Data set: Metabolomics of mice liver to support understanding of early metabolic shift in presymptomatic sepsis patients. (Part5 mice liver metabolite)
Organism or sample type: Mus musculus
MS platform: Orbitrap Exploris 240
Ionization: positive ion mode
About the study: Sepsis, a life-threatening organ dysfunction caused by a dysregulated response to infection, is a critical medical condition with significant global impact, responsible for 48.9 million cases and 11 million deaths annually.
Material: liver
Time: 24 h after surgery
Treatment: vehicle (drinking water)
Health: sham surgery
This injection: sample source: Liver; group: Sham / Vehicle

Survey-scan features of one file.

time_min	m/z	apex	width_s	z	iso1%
7.91	308.186	4.5e5	3	-	-
7.91	207.174	2.0e5	13	-	-
7.92	202.180	7.4e5	3	-	-
7.92	266.139	3.8e5	3	-	-
7.92	197.154	3.4e5	16	-	-
7.92	87.077	2.5e5	30	-	-
7.92	222.112	1.7e5	83	-	-
7.93	242.212	4.9e5	3	-	-
7.93	181.159	1.8e5	4	-	-
7.93	179.143	1.7e5	10	-	-
7.93	344.228	1.4e5	6	-	-
7.94	620.291	8.5e5	3	-	-
7.94	183.174	1.5e5	34	-	-
7.94	324.274	1.3e5	4	-	-
7.94	371.315	1.3e5	52	-	-
7.96	263.164	2.0e5	6	-	-
7.96	153.091	1.1e5	3	-	-
7.97	396.274	3.5e5	3	-	-
7.97	217.143	2.4e5	7	-	-
7.97	163.075	1.7e5	4	-	-
7.97	203.081	1.4e5	5	-	-
7.97	125.096	1.0e5	4	-	-
7.98	309.204	6.3e5	4	-	-
7.98	97.101	4.9e5	4	-	-
7.98	179.107	4.6e5	3	-	-
7.98	177.127	4.5e5	3	-	-
7.98	277.179	3.3e5	5	-	-
7.98	187.148	3.0e5	5	-	-
7.98	135.080	2.8e5	3	-	-
7.98	382.297	2.0e5	5	-	-
7.99	427.317	4.1e5	3	-	-
7.99	205.159	2.5e5	4	-	-
7.99	183.078	1.3e5	51	-	-
8.00	376.298	6.4e5	20	-	-
8.00	213.149	3.4e5	9	-	-
8.00	211.133	1.3e5	11	-	-
8.00	227.127	1.2e5	26	-	-
8.01	228.269	7.0e5	3	-	-
8.01	285.206	2.7e5	5	-	-
8.01	339.214	2.5e5	3	-	-
8.01	213.185	2.4e5	18	-	-
8.01	307.188	2.3e5	3	-	-
8.01	241.143	2.0e5	3	-	-
8.01	85.065	1.5e5	41	-	-
8.02	295.190	4.4e5	3	-	-
8.02	490.265	3.6e5	3	-	-
8.02	251.164	1.4e5	6	-	-
8.02	165.091	1.2e5	7	-	-
8.02	301.141	1.2e5	6	-	-
8.03	318.281	4.3e5	3	-	-
8.03	369.384	2.8e5	16	-	-
8.03	267.195	2.4e5	18	-	-
8.03	173.117	1.5e5	6	-	-
8.03	378.813	1.2e5	4	-	-
8.04	198.185	4.5e5	3	-	-
8.04	287.233	1.7e5	3	-	-
8.04	116.071	1.5e5	20	-	-
8.04	84.081	1.1e5	11	-	-
8.05	288.290	9.0e5	7	-	-
8.05	384.275	3.3e5	5	-	-
8.05	137.132	1.3e5	4	-	-
8.05	102.128	1.0e5	5	-	-
8.07	227.201	6.5e5	4	-	-
8.07	319.175	3.7e5	3	-	-
8.07	210.185	2.5e5	3	-	-
8.07	196.170	1.6e5	57	-	-
8.08	381.298	6.4e5	16	1	27
8.08	119.086	5.9e5	3	-	-
8.08	446.254	5.8e5	3	-	-
8.08	437.193	5.2e5	3	-	-
8.08	173.154	4.2e5	4	-	-
8.08	184.170	3.6e5	4	-	-
8.08	460.270	3.5e5	3	-	-
8.08	223.169	2.8e5	20	-	-
8.08	488.301	2.1e5	3	-	-
8.08	453.167	1.8e5	3	-	-
8.08	217.106	1.6e5	52	-	-
8.08	203.081	1.1e5	26	-	-
8.08	553.408	1.1e5	11	-	-
8.08	325.200	9.8e4	5	-	-
8.09	219.138	8.6e5	4	-	-
8.09	254.211	4.7e5	3	-	-
8.09	271.188	3.3e5	5	-	-
8.09	616.177	3.2e5	3	-	-
8.09	115.112	2.0e5	4	-	-
8.09	341.305	1.6e5	14	-	-
8.10	272.222	3.0e5	3	-	-
8.10	225.185	1.6e5	12	-	-
8.10	117.091	1.4e5	47	-	-
8.10	217.068	1.3e5	44	-	-
8.11	230.248	7.7e5	3	-	-
8.11	214.253	5.1e5	3	-	-
8.11	217.122	2.8e5	5	-	-
8.11	175.148	1.6e5	19	-	-
8.11	267.157	1.2e5	3	-	-
8.12	331.217	3.8e5	4	-	-
8.12	283.188	2.8e5	3	-	-
8.12	243.195	1.9e5	9	-	-
8.12	251.163	1.3e5	15	-	-
8.12	115.075	1.3e5	41	-	-
8.12	115.038	1.1e5	13	-	-
8.13	189.112	7.8e5	3	-	-
8.13	129.055	6.9e5	3	-	-
8.13	706.328	5.2e5	3	-	-
8.13	253.180	4.4e5	5	-	-
8.13	143.070	4.4e5	3	-	-
8.13	430.347	3.5e5	3	-	-
8.13	111.044	2.7e5	3	-	-
8.13	377.301	2.1e5	16	-	-
8.13	783.573	1.8e5	51	-	-
8.13	226.217	1.5e5	3	-	-
8.13	153.091	1.4e5	45	-	-
8.13	237.148	1.2e5	10	-	-
8.13	427.267	1.1e5	6	-	-
8.14	249.146	9.3e5	3	-	-
8.14	177.127	4.2e5	4	-	-
8.14	135.117	4.1e5	3	-	-
8.14	153.127	3.5e5	4	-	-
8.14	253.141	3.2e5	4	-	-
8.14	149.132	2.7e5	3	-	-
8.14	219.174	2.4e5	9	-	-
8.14	97.065	1.4e5	30	-	-
8.14	151.112	1.2e5	8	-	-
8.14	127.112	1.1e5	10	-	-
8.14	139.075	1.1e5	5	-	-
8.15	277.180	1.0e6	3	-	-
8.15	310.235	7.2e5	3	-	-
8.15	294.206	3.9e5	3	-	-
8.15	149.060	3.0e5	3	-	-
8.15	239.201	2.3e5	5	-	-
8.15	294.183	2.0e5	3	-	-
8.15	604.369	1.5e5	3	-	-
8.15	141.091	1.4e5	13	-	-
8.15	271.227	1.3e5	8	-	-
8.15	197.190	1.0e5	7	-	-
8.15	678.338	9.0e4	3	-	-
8.15	125.096	8.7e4	5	-	-
8.16	290.269	9.6e5	3	-	-
8.16	135.080	4.7e5	3	-	-
8.16	272.258	1.6e5	3	-	-
8.17	387.193	3.8e5	3	-	-
8.17	182.009	2.2e5	3	-	-
8.17	247.227	1.2e5	12	-	-
8.19	485.811	8.4e5	3	-	-
8.19	503.822	4.5e5	3	-	-
8.20	115.038	1.1e5	12	-	-
8.21	223.075	3.4e5	3	-	-
8.21	252.172	2.1e5	3	-	-
8.21	88.112	1.1e5	13	-	-
8.22	311.128	5.3e5	3	-	-
8.22	356.186	2.1e5	5	-	-
8.22	363.099	2.0e5	5	-	-
8.22	358.222	1.9e5	3	-	-
8.23	230.248	5.2e5	4	-	-
8.24	177.055	7.1e5	3	-	-
8.24	251.128	5.2e5	3	-	-
8.24	163.039	4.5e5	5	-	-
8.24	129.127	3.4e5	3	-	-
8.24	203.143	2.0e5	3	-	-
8.25	239.162	9.5e5	4	1	12
8.25	667.916	5.2e5	3	-	-
8.25	263.081	5.2e5	4	-	-
8.25	698.264	2.6e5	58	-	-
8.25	217.162	2.1e5	8	-	-
8.25	217.143	2.1e5	8	-	-
8.25	322.952	1.2e5	12	-	-
8.25	285.242	9.3e4	9	-	-
8.26	601.876	1.0e6	3	-	-
8.26	111.117	9.9e5	5	-	-
8.26	304.300	7.1e5	3	-	-
8.26	229.143	6.2e5	3	-	-
8.26	342.170	3.1e5	3	-	-
8.26	194.115	2.1e5	58	-	-
8.26	173.078	1.9e5	51	-	-
8.26	91.054	1.3e5	14	-	-
8.26	176.972	9.9e4	36	-	-
8.27	315.093	6.9e5	3	-	-
8.27	337.075	5.6e5	3	-	-
8.27	430.888	5.2e5	3	-	-
8.27	332.120	4.4e5	3	-	-
8.27	224.062	4.2e5	3	-	-
8.27	432.885	4.0e5	3	-	-
8.27	225.061	3.7e5	3	-	-
8.27	299.062	3.3e5	3	-	-
8.27	298.082	3.1e5	3	-	-
8.27	452.870	2.9e5	3	-	-
8.27	343.209	2.6e5	3	-	-
8.27	243.195	2.3e5	8	-	-
8.27	107.086	1.5e5	51	-	-
8.27	244.227	1.4e5	7	-	-
8.27	200.173	1.4e5	32	-	-
8.27	113.096	1.4e5	11	-	-
8.27	263.200	1.4e5	3	-	-
8.27	125.096	1.3e5	30	-	-
8.27	165.091	1.0e5	9	-	-
8.27	267.268	9.5e4	10	-	-
8.27	87.085	9.4e4	4	-	-
8.28	447.283	6.7e5	3	2	53
8.28	744.453	5.8e5	3	-	-
8.28	832.505	4.2e5	3	-	-
